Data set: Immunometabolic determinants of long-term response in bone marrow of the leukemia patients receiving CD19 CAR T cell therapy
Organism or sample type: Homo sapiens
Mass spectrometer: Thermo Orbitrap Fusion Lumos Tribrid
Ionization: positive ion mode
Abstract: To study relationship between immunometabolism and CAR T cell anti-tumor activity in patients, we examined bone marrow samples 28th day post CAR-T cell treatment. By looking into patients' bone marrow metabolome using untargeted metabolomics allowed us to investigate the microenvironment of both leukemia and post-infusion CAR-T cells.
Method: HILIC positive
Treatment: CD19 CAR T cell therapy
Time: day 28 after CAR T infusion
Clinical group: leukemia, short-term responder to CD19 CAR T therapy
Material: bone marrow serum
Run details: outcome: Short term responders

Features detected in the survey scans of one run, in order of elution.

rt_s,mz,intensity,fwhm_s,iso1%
346,526.2644,5.6e5,2,-
346,178.2884,3.1e5,5,-
346,271.1653,2.2e5,4,-
346,302.1963,2.0e5,8,-
347,299.1392,1.6e6,4,20
347,585.2704,1.1e6,3,33
347,332.2432,6.1e5,3,-
347,584.2617,2.8e5,3,-
347,283.1077,2.1e5,5,-
347,72.0807,2.0e5,4,-
347,284.1857,1.7e5,6,-
348,207.2067,8.2e5,3,-
348,88.0756,4.4e5,8,-
348,190.0499,5.9e5,3,-
348,243.1835,3.0e5,3,-
348,102.9754,2.6e5,3,-
350,170.1288,1.9e5,3,-
350,124.0869,1.7e6,8,6
350,532.2514,9.7e5,6,-
350,120.0807,8.5e5,5,-
350,537.8789,2.9e5,19,-
350,386.2384,2.7e5,3,-
350,458.3476,2.4e5,2,-
350,430.2648,2.2e5,4,-
350,152.0472,2.1e5,5,-
350,165.1134,1.8e5,11,-
350,139.9879,1.7e5,16,-
350,170.9698,1.7e5,3,-
351,129.1022,9.3e5,4,8
351,156.9840,3.4e5,4,-
351,291.0703,2.7e5,2,-
351,180.1020,2.5e5,4,-
352,490.2071,7.4e5,2,33
352,85.0759,2.7e5,2,-
352,261.0676,2.4e5,5,-
352,314.1753,2.0e5,2,-
352,220.1082,1.7e5,21,-
352,337.1426,1.6e5,4,-
352,269.0881,4.8e5,4,-
352,149.0960,3.6e5,11,-
352,301.1185,2.9e5,5,-
352,533.2548,2.9e5,7,-
353,328.1425,6.4e5,2,-
353,126.1364,5.9e5,3,-
353,266.1655,1.9e5,12,-
353,85.0760,4.3e5,3,-
353,258.1701,1.9e5,4,-
354,141.9990,2.2e5,3,-
355,115.0865,2.4e5,4,-
356,107.0490,2.6e5,4,9
356,141.9991,2.5e5,3,-
357,106.0861,3.1e5,26,-
357,265.1771,1.4e6,6,13
357,81.0447,3.4e5,4,-
357,206.1400,2.8e5,6,15
357,118.0862,2.8e5,6,-
358,83.0603,5.3e5,4,-
358,207.1240,2.7e5,6,12
359,156.1131,3.5e5,3,10
359,74.0600,2.1e5,8,-
359,328.1426,8.0e5,2,-
359,126.1364,4.2e5,4,-
361,102.1277,2.1e5,5,-
362,304.2120,4.9e5,4,15
362,177.0436,1.1e6,8,-
362,285.0471,6.8e5,8,-
362,709.0723,4.9e5,9,9
362,336.0533,3.7e5,8,-
362,444.0566,1.7e5,8,-
363,179.0406,1.1e6,8,-
363,713.0664,1.1e6,8,8
363,711.0694,9.7e5,8,8
363,338.0503,8.1e5,8,-
363,340.0472,6.1e5,8,-
363,717.0603,5.4e5,8,5
363,283.0500,4.5e5,8,-
363,287.0442,4.4e5,8,-
363,181.0376,3.5e5,8,-
363,342.0442,2.4e5,8,-
363,446.0536,2.2e5,8,28
363,339.0486,1.8e5,8,-
363,393.0505,1.8e5,6,-
363,391.0536,1.6e5,8,-
364,319.1653,8.3e5,3,19
364,126.1364,4.9e5,4,-
364,247.1734,2.3e5,6,-
365,208.1161,8.2e5,4,12
365,207.1128,4.6e5,4,-
365,524.2979,1.9e5,3,25
365,118.0862,4.1e5,5,-
365,84.0443,1.7e5,2,-
366,144.9822,8.9e5,11,-
366,111.0553,5.0e5,7,-
366,152.0567,4.2e5,3,-
366,152.0706,3.7e5,5,6
366,146.9804,3.6e5,11,-
366,158.1175,2.6e5,4,-
367,464.1912,1.9e6,3,25
367,170.1288,4.3e5,10,-
367,122.0964,3.2e5,11,-
